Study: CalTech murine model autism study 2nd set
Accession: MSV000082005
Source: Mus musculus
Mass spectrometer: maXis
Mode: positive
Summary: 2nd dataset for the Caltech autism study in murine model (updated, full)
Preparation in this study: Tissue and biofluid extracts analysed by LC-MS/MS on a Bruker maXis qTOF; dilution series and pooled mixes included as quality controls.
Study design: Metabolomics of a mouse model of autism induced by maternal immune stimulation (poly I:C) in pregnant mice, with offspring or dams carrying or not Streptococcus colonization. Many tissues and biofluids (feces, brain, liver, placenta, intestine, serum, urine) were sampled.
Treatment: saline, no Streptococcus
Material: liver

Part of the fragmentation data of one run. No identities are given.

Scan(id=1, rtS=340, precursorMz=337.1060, moz=[337.1030,335.2232,327.1802,291.2642,263.0095,257.1519,183.1124,174.0939,172.8271,159.1121,157.1032,134.0595,119.0883,99.9862], ab=[100.0,6.6,6.8,6.4,12.6,7.5,5.5,5.1,6.4,5.3,4.9,5.7,5.7,5.8])

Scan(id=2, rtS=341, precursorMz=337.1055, moz=[337.1053,335.2608,335.2296,301.2139,291.1321,277.1961,271.1879,264.0123,263.0055,262.1293,257.1555,231.1438,171.1149,170.1103], ab=[100.0,6.1,6.5,6.3,10.6,9.1,7.8,7.0,9.8,6.3,9.6,7.0,5.6,6.7])

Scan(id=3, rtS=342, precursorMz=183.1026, moz=[183.1038,166.9804,161.9637,160.9688,159.9676,148.0695,143.9594,141.0541,128.0352,127.0369,123.0865,120.0884,97.9684,95.0591], ab=[100.0,5.4,11.9,7.5,14.5,6.3,5.8,5.8,6.8,52.2,6.3,6.8,19.6,8.2])

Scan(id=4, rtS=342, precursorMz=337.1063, moz=[337.1053,335.2221,335.1839,330.0545,321.2326,291.1661,286.0893,280.9937,271.1253,257.1502,244.9309,239.0283,180.0065,123.0799], ab=[100.0,9.9,6.8,6.4,6.1,8.0,5.9,6.6,6.4,13.6,6.8,6.8,5.9,6.8])

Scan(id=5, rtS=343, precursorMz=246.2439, moz=[246.2409,235.0446,223.0176,217.0855,216.0982,203.8396,203.0552,201.1677,191.0122,173.0121,149.0081,145.1023,131.0436,88.0751], ab=[100.0,15.1,9.1,9.4,8.1,11.1,9.1,10.1,10.8,8.1,7.4,7.4,9.8,8.1])

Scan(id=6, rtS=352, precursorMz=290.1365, moz=[290.1339,288.2369,288.2003,288.1414,264.1186,263.9951,258.1328,245.1321,234.0941,228.1002,183.0945,182.0963,172.0244,133.1029], ab=[100.0,5.5,4.2,5.2,4.7,4.8,3.9,4.2,7.0,11.1,3.9,9.5,5.6,4.5])

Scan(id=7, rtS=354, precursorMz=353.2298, moz=[353.2324,351.1955,333.2180,319.0360,318.6672,317.1927,309.0118,271.1369,178.1062,169.0982,147.1125,124.0813,112.0314,93.0695], ab=[100.0,8.7,8.4,7.9,9.2,8.1,7.9,8.4,7.9,8.7,8.7,7.9,16.5,7.9])

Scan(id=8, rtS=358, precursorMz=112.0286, moz=[112.0279,109.0213,106.0160,99.0198,94.0235,93.0058,90.0157,88.0059,84.0137,75.0091], ab=[100.0,11.9,12.3,13.1,15.3,13.6,27.1,14.8,17.4,24.2])

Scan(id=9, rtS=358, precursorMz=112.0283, moz=[112.0289,108.0263,103.0241,101.0128,99.0213,97.0103,93.0206,90.0174,89.0021,88.0201,84.0152], ab=[100.0,7.5,6.8,7.7,12.7,13.2,16.4,8.6,5.2,14.6,20.9])

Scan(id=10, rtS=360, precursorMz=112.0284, moz=[112.0273,106.0276,99.0213,97.0334,93.0202,90.0155,84.0160], ab=[100.0,10.8,22.9,16.3,68.1,10.4,11.1])

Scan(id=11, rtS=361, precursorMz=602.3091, moz=[602.3119,599.2690,476.2721,473.2678,402.2037,308.0911,297.2430,233.0592,190.1197,189.1112,179.0472,162.1380,162.0246,125.0936], ab=[100.0,7.6,7.3,30.1,8.9,26.5,7.3,11.0,7.4,20.1,16.4,7.4,16.5,8.2])

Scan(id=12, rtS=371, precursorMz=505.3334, moz=[505.3391,502.3214,485.3077,484.3130,482.1202,467.2964,466.2920,460.1561,421.3092,322.2536,237.0828,229.1534,216.1096,145.0986], ab=[100.0,4.9,7.8,4.8,4.9,4.6,25.0,4.9,4.6,4.5,4.9,4.2,4.0,4.6])

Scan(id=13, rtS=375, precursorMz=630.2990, moz=[630.3009,558.2642,557.2648,556.2605,540.2426,539.2513,538.2534,521.2427,520.2387,502.2302], ab=[18.9,6.5,4.8,36.0,6.6,31.2,100.0,7.1,22.1,18.0])

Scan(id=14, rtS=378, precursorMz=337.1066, moz=[337.1046,299.2010,299.0325,283.0104,281.0260,279.1908,278.1927,266.0713,263.0040,243.0555,232.9953,219.0241,139.1124,139.0372], ab=[100.0,8.0,12.0,7.7,6.8,6.8,9.6,12.0,10.8,8.9,7.7,7.1,7.4,8.9])

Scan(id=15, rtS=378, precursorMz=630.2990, moz=[630.2938,570.4360,557.2608,557.1647,556.2574,553.2081,540.2422,539.2579,538.2548,520.2432,503.2379,502.2259,284.1601,185.1757], ab=[24.2,9.8,11.1,6.6,31.8,7.0,8.1,39.8,100.0,17.5,8.6,15.8,6.8,6.8])

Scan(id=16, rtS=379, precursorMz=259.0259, moz=[259.0273,241.1864,241.0613,229.0537,223.0501,202.9998,186.9868,184.9879,183.9965,167.0184,166.9801,149.0128,133.0471,131.0030], ab=[31.7,19.9,21.0,12.5,100.0,34.3,20.3,35.4,10.7,17.7,22.9,49.1,12.9,41.3])

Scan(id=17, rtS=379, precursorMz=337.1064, moz=[337.1064,334.0876,299.0498,256.0055,254.9281,231.1720,220.1481,219.1770,197.0341,166.9935,151.1097,115.0367,95.0111,89.0592], ab=[100.0,9.9,9.2,13.7,9.9,9.9,9.2,14.5,14.5,15.6,10.7,9.5,8.8,11.1])

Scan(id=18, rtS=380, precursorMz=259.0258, moz=[259.0269,240.2716,224.0560,223.0513,202.9988,202.9758,186.9863,184.9894,167.0232,165.0615,149.0128,145.0687,131.0028,105.0679], ab=[41.2,9.4,8.8,100.0,40.6,8.2,19.9,63.6,12.5,9.7,53.7,8.0,17.9,8.8])

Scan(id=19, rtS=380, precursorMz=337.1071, moz=[337.1047,335.2297,317.1902,299.0754,292.9531,262.9945,262.0209,261.1272,215.0746,204.8675,194.0090,179.1381,171.0120,141.0734], ab=[100.0,12.4,8.4,9.0,14.2,7.4,9.3,8.4,8.7,7.4,9.6,8.1,11.1,7.4])

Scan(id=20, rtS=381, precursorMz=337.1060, moz=[337.1064,335.3410,335.2126,320.0607,299.1750,290.1538,286.0355,276.9501,275.1803,275.1411,263.0117,167.0122,147.1138,134.0976], ab=[100.0,9.9,13.0,5.6,9.6,6.5,10.4,7.6,6.8,7.3,12.1,8.5,7.6,7.0])

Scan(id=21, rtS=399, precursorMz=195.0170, moz=[195.0170,150.9657,149.0073,135.0447,131.0014,116.9655,106.0657,100.9918,98.0397], ab=[87.1,48.4,100.0,80.6,48.4,58.1,77.4,64.5,96.7])

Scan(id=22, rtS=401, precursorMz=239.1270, moz=[239.1249,234.9875,233.0041,221.1440,203.9135,185.0211,172.0766,149.0595,147.1112,136.9898,125.0261,85.0985], ab=[100.0,10.1,9.3,14.1,10.1,9.7,11.7,8.9,10.9,8.9,12.5,10.9])

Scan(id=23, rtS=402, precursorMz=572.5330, moz=[569.3107,548.0258,527.0060,526.5050,468.8806,321.9247,307.1302,276.8412,246.9942,245.9297,213.0050,184.0730,150.0237,142.0267], ab=[21.5,14.8,35.4,100.0,13.9,33.2,17.0,13.5,13.5,13.9,13.0,15.2,14.8,14.8])

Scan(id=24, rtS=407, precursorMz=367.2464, moz=[367.2468,365.2720,365.2309,365.1359,341.2439,318.8689,309.0705,289.1922,285.0203,249.8888,236.1148,179.0701,143.0845,127.0579], ab=[100.0,3.6,7.7,11.1,3.6,4.3,3.4,3.8,3.5,3.3,3.3,3.4,3.8,3.8])

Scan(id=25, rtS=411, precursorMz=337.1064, moz=[337.1048,335.1951,317.1762,310.0075,289.1945,263.1295,219.0531,196.1178,176.1092,174.0439,166.9806,154.1613,149.1169,84.0905], ab=[100.0,51.8,17.9,11.6,86.0,14.3,12.4,18.3,20.7,12.0,13.5,18.3,19.1,15.5])

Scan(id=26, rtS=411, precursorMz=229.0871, moz=[229.0870,227.0284,213.0345,204.9609,197.1239,197.0524,189.1143,187.0450,186.9483,176.0606,175.0359,165.0810,149.0613,112.0445], ab=[100.0,11.5,8.5,7.7,11.5,11.2,9.6,21.2,9.6,11.5,21.2,9.6,9.2,9.2])

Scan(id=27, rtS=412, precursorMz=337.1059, moz=[337.1059,335.2200,306.0360,301.0656,271.2491,269.9981,263.0047,255.1994,204.0387,201.1702,184.9847,176.1046,149.0170,95.0522], ab=[100.0,18.4,12.5,15.1,15.9,17.2,19.7,12.5,13.0,13.8,23.0,27.6,13.8,14.6])

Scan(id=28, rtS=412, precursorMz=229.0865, moz=[229.0890,213.0527,204.9558,195.1147,187.0573,186.9504,159.0416,155.0231,136.9347,129.9668,118.0706], ab=[100.0,11.4,8.1,10.2,7.7,12.2,9.4,6.5,6.5,4.5,9.4])

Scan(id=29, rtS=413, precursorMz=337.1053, moz=[337.1059,335.2263,335.1941,312.9694,306.1821,301.2303,299.1912,272.8395,272.1765,265.0880,214.9346,193.0107,166.9840,131.0031], ab=[100.0,11.6,8.1,10.3,11.3,8.8,9.4,9.1,7.5,8.5,11.6,12.2,7.8,8.8])

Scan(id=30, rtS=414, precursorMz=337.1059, moz=[337.1037,335.2092,335.1881,325.1636,307.9868,291.0879,278.2354,273.1326,263.0076,261.0410,256.9749,183.0143,141.1267,135.0048], ab=[100.0,26.8,18.6,13.0,14.3,12.5,12.1,11.3,12.1,11.3,15.6,11.7,11.7,12.1])

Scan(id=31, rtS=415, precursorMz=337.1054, moz=[337.1072,335.2221,334.1751,276.8727,274.0359,264.1105,253.9538,239.0503,199.7943,183.0142,151.0066,124.9910,84.0918,83.0487], ab=[100.0,21.0,7.4,7.0,9.6,10.0,9.2,7.0,17.0,8.5,9.2,10.7,8.1,8.9])

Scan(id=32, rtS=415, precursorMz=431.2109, moz=[429.2858,429.2150,413.3040,389.7044,352.8789,350.0027,309.0979,298.1379,297.1349,279.1266,271.2107,134.0647,133.0656,111.0468], ab=[25.2,5.2,13.0,5.6,4.7,4.0,5.3,4.8,26.6,9.8,3.9,7.3,100.0,4.0])

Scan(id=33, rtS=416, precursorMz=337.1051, moz=[337.1017,335.2226,309.0784,292.0862,271.9658,261.1067,251.1834,213.1655,186.9903,156.9638,147.1229,137.1405,134.9953,133.0855], ab=[100.0,19.0,8.8,11.0,9.9,12.5,12.1,10.6,14.6,9.5,8.8,11.4,13.2,12.8])

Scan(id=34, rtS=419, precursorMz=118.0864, moz=[118.1215,118.0866,117.9585,116.9684], ab=[10.8,100.0,5.3,4.7])

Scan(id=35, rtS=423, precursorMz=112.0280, moz=[112.0287,109.0161,107.0112,106.0161,103.0237,99.0213,98.0053,97.0071,93.0215,90.0747,90.0154,88.0044], ab=[100.0,11.3,10.9,8.5,12.7,19.4,21.8,14.1,9.9,13.7,24.6,9.5])

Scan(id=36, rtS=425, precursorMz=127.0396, moz=[127.0374,117.9781,117.9284,106.0274,84.9611], ab=[100.0,5.6,4.6,10.0,6.9])

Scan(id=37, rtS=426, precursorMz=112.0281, moz=[112.0295,109.0222,106.0237,101.0117,100.0100,99.0200,97.0290,93.0215,90.9517,90.0152,88.0213,88.0027,84.9972,79.9999], ab=[100.0,12.2,16.9,15.0,9.1,33.1,14.6,24.4,9.8,15.7,9.4,22.4,14.6,11.4])

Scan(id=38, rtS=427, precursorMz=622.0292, moz=[622.0292,558.0206,540.0084,477.9948,476.0005,413.9837,411.9778,393.9716,309.9557,289.9409,247.9308,245.9362,229.9232,185.9483], ab=[100.0,2.7,3.9,3.1,3.3,3.5,2.3,3.8,2.0,2.6,3.5,3.1,1.8,2.6])

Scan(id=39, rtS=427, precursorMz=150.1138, moz=[150.1146,137.0206,132.1025,131.9297,125.9400,115.0766,113.0444,105.0394], ab=[100.0,8.6,8.3,5.9,8.6,4.6,9.9,9.2])

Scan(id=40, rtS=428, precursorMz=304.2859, moz=[304.2823,302.2748,285.0235,277.9452,268.0532,256.2611,229.0051,226.9792,202.9806,174.1440,168.9768,152.9392,122.0829,115.0538], ab=[100.0,19.3,9.6,11.4,11.1,24.6,9.3,10.0,9.6,8.9,9.3,11.1,25.7,10.4])

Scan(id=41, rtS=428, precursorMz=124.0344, moz=[122.0227,90.9480,79.0234], ab=[90.9,66.6,100.0])

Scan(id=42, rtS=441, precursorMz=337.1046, moz=[337.1049,335.2230,335.1200,309.8707,265.0431,262.0993,253.0434,247.0497,240.9816,239.0480,228.9875,218.9091,168.0497,167.1202], ab=[88.5,100.0,13.4,12.9,12.9,13.4,13.4,12.9,15.8,14.4,12.9,14.4,14.4,13.9])

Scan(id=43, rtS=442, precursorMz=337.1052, moz=[337.1053,335.2159,312.8541,310.0681,309.1033,308.9047,267.8747,244.9297,218.1335,208.1417,202.9294,138.9864,131.0803,124.9775], ab=[61.2,100.0,5.3,7.5,5.6,5.3,11.9,10.6,8.4,9.1,5.9,5.6,9.7,7.8])

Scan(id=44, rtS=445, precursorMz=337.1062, moz=[337.1072,335.2237,316.6774,291.0565,290.1456,282.1418,263.0028,257.0138,226.2206,196.0837,185.0149,143.0692,140.0462,130.9954], ab=[100.0,9.9,9.6,7.2,11.7,7.2,24.8,8.3,9.3,8.0,9.1,6.9,10.1,8.8])

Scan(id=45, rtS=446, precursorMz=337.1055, moz=[337.1088,335.2197,313.2444,295.1897,292.1681,284.9430,267.1096,264.0136,249.9362,243.2273,232.0092,229.0310,137.0468,82.9384], ab=[100.0,10.1,10.4,7.4,10.1,8.2,8.8,7.2,8.8,8.5,7.7,7.2,8.0,8.0])

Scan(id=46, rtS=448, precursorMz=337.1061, moz=[337.1043,335.2234,335.1536,318.9434,283.0258,281.0590,277.1582,243.9762,239.0487,203.0257,169.0188,137.0116,107.0435,88.1075], ab=[79.7,100.0,19.4,11.2,14.1,12.4,10.3,9.9,9.9,11.2,16.5,14.5,10.7,18.6])

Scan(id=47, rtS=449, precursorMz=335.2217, moz=[335.2195,333.2854,333.2054,298.0538,278.9280,244.9471,236.1754,222.1861,204.0031,151.0072,150.0497,143.1027,131.0850,85.1021], ab=[100.0,5.6,19.4,5.6,6.3,5.4,5.4,7.4,6.3,10.8,6.5,9.5,7.7,6.3])

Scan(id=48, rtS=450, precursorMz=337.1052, moz=[337.1067,335.2195,331.1289,281.1511,263.0116,255.0348,249.1570,236.9452,233.9669,233.9443,221.0292,197.1367,183.9423,79.0874], ab=[100.0,81.3,11.5,8.5,7.7,8.0,7.2,8.5,7.5,6.5,6.2,5.2,8.0,6.0])

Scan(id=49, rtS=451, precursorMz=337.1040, moz=[337.1041,335.2208,321.2436,320.1899,306.1807,286.1632,280.9739,260.0850,239.0167,221.1554,196.9474,193.0415,143.0882,95.0888], ab=[100.0,15.2,3.7,6.0,5.6,6.3,4.2,4.8,5.6,3.5,3.7,3.7,5.5,4.1])

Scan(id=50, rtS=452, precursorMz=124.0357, moz=[124.0381,96.0449,80.0493], ab=[100.0,10.5,11.1])

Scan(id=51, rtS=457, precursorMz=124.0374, moz=[124.0854,124.0589,124.0384,123.0812,123.0554], ab=[3.5,15.9,11.3,4.2,100.0])

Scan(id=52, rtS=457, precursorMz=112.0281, moz=[112.0292,109.0083,108.0292,106.0152,103.0214,101.0157,100.0137,99.0176,98.0045,97.0280,97.0075,93.0176,89.0007,88.0217], ab=[100.0,8.5,4.6,15.8,6.7,5.9,6.3,15.0,7.6,10.2,14.3,17.8,19.3,21.3])

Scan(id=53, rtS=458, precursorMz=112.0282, moz=[112.0301,110.0149,99.0211,98.0076,97.0100,93.0179,90.0161,88.0218,79.9964], ab=[100.0,18.5,67.9,30.2,53.7,19.1,14.8,20.4,14.8])

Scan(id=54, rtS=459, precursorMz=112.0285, moz=[112.0286,110.0074,106.0161,102.0278,99.9440,99.0198,97.0123,94.0190,93.0215,88.0561,87.9527,84.0166], ab=[100.0,5.4,11.1,9.1,7.4,15.9,12.5,9.1,25.3,10.8,4.3,4.8])

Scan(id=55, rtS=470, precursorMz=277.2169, moz=[262.1339,253.0003,242.0363,240.0944,218.9296,216.9722,207.1814,198.9638,190.9643,185.0293,184.0736,166.0625,154.9435,100.0714], ab=[35.9,38.5,35.9,100.0,41.0,82.0,37.2,51.3,42.3,42.3,87.2,51.3,34.6,42.3])

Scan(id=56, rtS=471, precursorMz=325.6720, moz=[319.1867,305.1452,285.1251,280.1474,279.8755,247.2428,240.1033,222.0142,220.0736,184.0740,166.9854,127.1136,124.9919,86.0962], ab=[21.2,21.9,21.2,100.0,23.8,26.5,80.1,27.8,23.8,27.1,20.5,19.9,18.5,27.8])

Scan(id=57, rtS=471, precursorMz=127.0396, moz=[127.0393,118.9671,116.9712,115.9980,84.9594], ab=[100.0,6.0,12.0,5.1,15.1])

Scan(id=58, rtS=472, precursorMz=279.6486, moz=[278.1034,253.1126,240.2766,240.1004,202.9556,184.0740,153.1231,136.9318,126.0018,124.9985,109.0971,97.1026,95.0717,81.0692], ab=[23.2,26.6,16.9,100.0,15.8,33.9,18.1,19.8,15.3,26.6,16.4,23.2,14.1,15.8])

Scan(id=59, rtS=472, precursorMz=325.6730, moz=[307.0710,300.1660,292.1717,280.1415,276.9226,264.2323,242.9476,240.1035,228.8875,222.9946,193.0902,184.0705,174.8926,137.0909], ab=[55.8,63.5,53.9,51.9,59.6,61.5,61.5,82.7,67.3,46.1,55.8,100.0,51.9,71.1])

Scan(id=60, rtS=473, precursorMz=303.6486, moz=[267.1577,267.1309,241.1055,240.1003,240.0353,227.0576,198.9683,190.9754,184.0738,162.9484,125.0014,112.9931,104.1068,86.0983], ab=[11.9,14.2,11.5,92.3,14.9,30.6,29.9,16.9,100.0,13.8,49.4,28.3,21.1,47.5])

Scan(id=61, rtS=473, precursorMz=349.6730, moz=[334.0668,333.1303,328.1453,304.1538,296.2768,249.1916,249.0740,240.1029,216.9816,184.0744,181.0571,169.0466,131.0042,124.9987], ab=[22.7,17.8,16.2,100.0,18.9,19.5,15.7,50.8,41.6,66.5,15.7,16.2,20.0,24.9])

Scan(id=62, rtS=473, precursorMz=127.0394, moz=[127.0401,118.9667,116.9667,115.1306,98.9958,96.0250,92.1026,85.0258,84.9596], ab=[100.0,6.8,3.5,9.3,4.0,3.0,5.8,7.6,19.1])

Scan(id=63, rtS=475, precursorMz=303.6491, moz=[273.1614,270.1439,261.0962,240.0995,227.0684,220.9974,206.9823,192.9600,184.0796,171.9929,166.9819,136.9270,115.0411,112.9913], ab=[45.2,51.6,56.4,46.8,54.8,80.7,51.6,58.1,100.0,62.9,51.6,56.4,58.1,85.5])

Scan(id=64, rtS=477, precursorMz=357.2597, moz=[357.2603,355.2820,355.2547,348.0138,272.8922,268.9659,267.1896,265.8408,245.9522,232.0155,225.9991,188.9692,149.0127,123.0104], ab=[100.0,11.6,13.4,12.5,9.6,8.1,8.1,9.6,8.1,9.6,7.8,9.6,7.6,8.4])

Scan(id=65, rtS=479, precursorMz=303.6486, moz=[295.1467,258.0400,240.1012,228.9808,216.9809,210.9729,184.0751,172.9512,149.0338,136.9310,125.0000,104.1068,91.0563,86.0948], ab=[25.9,32.9,50.0,37.5,37.5,26.9,94.4,47.7,24.5,24.5,25.0,100.0,24.5,29.6])

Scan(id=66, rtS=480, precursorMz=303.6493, moz=[289.1533,281.7988,267.2054,257.1169,240.0944,236.1076,198.9610,184.0740,154.9401,136.9313,129.0660,117.0670,115.0549,105.0684], ab=[38.6,37.5,37.5,38.6,58.0,33.0,59.1,100.0,31.8,35.2,33.0,35.2,35.2,53.4])

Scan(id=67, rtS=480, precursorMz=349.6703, moz=[346.0852,304.1507,303.8839,289.1538,258.9750,258.0466,246.9978,223.1385,218.9859,184.0764,171.0201,141.0166,133.1029,104.1071], ab=[22.4,100.0,21.6,26.7,31.0,21.6,26.7,25.0,25.0,52.6,25.0,22.4,20.7,34.5])

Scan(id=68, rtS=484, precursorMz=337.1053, moz=[337.1104,335.2199,312.9136,300.9378,298.9543,291.0809,283.9235,262.9961,261.9509,255.9190,228.9348,221.1144,186.1084,93.0665], ab=[100.0,10.9,8.2,7.6,8.9,13.2,8.6,11.8,11.2,8.6,7.6,9.2,6.6,10.5])

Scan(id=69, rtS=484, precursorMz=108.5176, moz=[98.0146,97.0086,96.0056,95.9676,87.0038,78.9985], ab=[68.4,100.0,31.6,86.9,60.5,65.8])

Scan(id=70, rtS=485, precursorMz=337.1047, moz=[337.1071,335.2124,304.1585,287.0888,278.0282,263.0148,262.9618,229.1249,212.0254,211.1474,209.9725,204.9823,195.1234,81.0718], ab=[100.0,24.1,14.1,13.6,12.7,15.9,11.8,15.0,18.2,12.7,13.6,11.4,11.8,12.3])

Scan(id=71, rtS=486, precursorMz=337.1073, moz=[335.2857,335.2214,335.1509,328.0880,305.6833,281.1674,264.9630,247.0490,243.9226,236.8742,201.7639,167.0539,131.0064,107.9649], ab=[49.1,100.0,52.8,67.9,47.2,62.3,94.3,62.3,58.5,49.1,86.8,73.6,47.2,47.2])

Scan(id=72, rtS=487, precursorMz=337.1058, moz=[337.1062,335.2230,268.9713,263.0129,260.8713,254.9538,248.1540,235.9642,206.9298,202.0213,194.8143,168.9507,133.0650,123.0470], ab=[100.0,11.1,10.4,11.5,13.3,12.6,18.9,11.5,11.5,10.7,10.4,10.4,13.3,14.8])

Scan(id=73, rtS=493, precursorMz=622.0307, moz=[622.0284,558.0189,540.0051,477.9909,475.9958,456.9953,393.9668,331.9512,311.9505,309.9562,269.9340,267.9403,247.9370,224.0064], ab=[100.0,4.3,12.5,4.6,5.6,3.3,4.4,7.0,3.4,3.9,3.7,5.3,5.7,3.5])

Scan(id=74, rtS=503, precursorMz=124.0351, moz=[124.0381,80.0464], ab=[100.0,67.9])

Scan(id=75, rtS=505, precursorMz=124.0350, moz=[114.9608,113.9646,112.0269,80.0482], ab=[86.4,77.2,50.0,100.0])

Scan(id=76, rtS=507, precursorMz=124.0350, moz=[124.0371,116.9715,114.9635,84.9485], ab=[48.1,100.0,38.5,67.3])

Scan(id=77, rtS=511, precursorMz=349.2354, moz=[349.2383,330.7078,321.0090,302.9160,285.7633,249.8762,236.9042,231.0397,226.1771,184.9278,141.0573,136.0602,115.0197,81.0667], ab=[100.0,9.2,12.3,11.9,18.4,9.6,10.3,9.2,13.0,9.2,11.5,12.6,10.3,11.1])

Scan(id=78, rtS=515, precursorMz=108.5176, moz=[108.5177,99.5091,98.5120,96.0091,87.0035,85.3307,83.8230,77.9999], ab=[13.4,13.4,100.0,5.8,24.0,8.9,9.5,8.4])

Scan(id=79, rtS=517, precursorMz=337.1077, moz=[337.1029,310.9469,289.1779,280.2340,276.2025,263.0073,256.9908,248.9351,248.1599,244.9971,235.1691,220.0984,187.1032,162.8539], ab=[100.0,20.1,9.4,7.6,12.1,11.6,12.1,18.3,12.1,11.2,11.6,8.9,10.7,11.6])

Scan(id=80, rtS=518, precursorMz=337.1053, moz=[337.1038,334.9597,313.6938,302.0389,294.9579,292.0421,262.2277,261.2190,251.9742,213.0546,200.9166,194.9248,151.1476,149.0210], ab=[100.0,10.6,17.7,8.9,9.6,10.2,9.6,20.8,13.3,15.7,10.2,10.2,8.9,10.9])

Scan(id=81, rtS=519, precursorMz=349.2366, moz=[349.2371,326.9163,315.9948,304.9796,293.1738,277.9036,266.1195,264.9556,263.9695,252.9467,232.9786,204.8887,163.0371,115.0329], ab=[100.0,10.6,8.6,8.6,9.1,7.1,6.6,7.3,8.1,9.4,7.1,6.8,6.8,7.3])

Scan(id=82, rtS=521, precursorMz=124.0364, moz=[116.9721,104.0208], ab=[100.0,52.1])

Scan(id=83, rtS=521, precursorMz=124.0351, moz=[113.9703,112.0269,109.0420,99.9502,84.9615], ab=[66.6,94.4,100.0,75.0,44.4])

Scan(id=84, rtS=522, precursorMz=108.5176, moz=[105.0292,97.0089,96.0097,87.0053,86.9903], ab=[35.8,22.1,58.9,100.0,45.3])

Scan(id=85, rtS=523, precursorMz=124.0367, moz=[97.9537,80.0472], ab=[66.7,100.0])

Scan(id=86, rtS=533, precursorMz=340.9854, moz=[322.9751,292.9633,284.9600,278.9406,268.9271,267.9468,266.9521,248.9448,236.9371,220.9467,218.9340,200.9186,182.9031,174.8998], ab=[42.6,22.3,19.3,18.8,20.8,40.6,100.0,29.7,25.7,18.3,24.3,22.3,26.2,22.3])

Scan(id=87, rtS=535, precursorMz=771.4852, moz=[771.4874,767.8488,766.4127,687.3722,686.3786,686.3505,646.5328,625.0233,613.4445,564.6464,529.1929,495.6562,326.9517,190.0034], ab=[100.0,2.1,2.0,2.1,2.4,2.4,2.3,1.9,2.2,3.4,2.3,2.0,2.1,2.6])

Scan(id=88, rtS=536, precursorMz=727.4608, moz=[727.4620,724.5131,724.3965,723.5045,641.3480,601.7009,599.7806,581.4570,530.4105,376.7412,208.0324,197.9734,196.9560,86.0971], ab=[100.0,1.8,1.7,1.9,2.2,2.1,2.7,2.3,1.9,1.8,2.4,1.7,2.1,2.1])

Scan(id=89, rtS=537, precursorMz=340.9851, moz=[323.2643,322.9851,319.8939,307.9599,276.9354,274.9034,273.0877,266.9505,254.9478,248.9407,218.9257,216.8249,212.9631,176.9169], ab=[16.5,30.6,15.5,14.1,16.0,13.6,16.5,100.0,26.7,14.1,27.2,15.1,16.5,23.3])

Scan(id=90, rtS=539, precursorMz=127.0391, moz=[127.0386,117.9603,116.9701,116.1223,110.0345,108.9324,108.0424,102.9487,93.0181,84.0373], ab=[100.0,13.9,13.4,4.7,8.1,5.0,10.6,6.7,9.7,9.2])

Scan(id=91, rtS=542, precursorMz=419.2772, moz=[419.2752,389.4078,380.3382,357.0725,339.9927,303.0781,299.0836,264.9913,213.1099,199.1195,198.8512,168.9742,163.0173,115.0421], ab=[100.0,7.3,6.5,7.9,9.2,7.9,7.3,9.2,9.2,9.5,7.1,7.9,8.4,9.0])
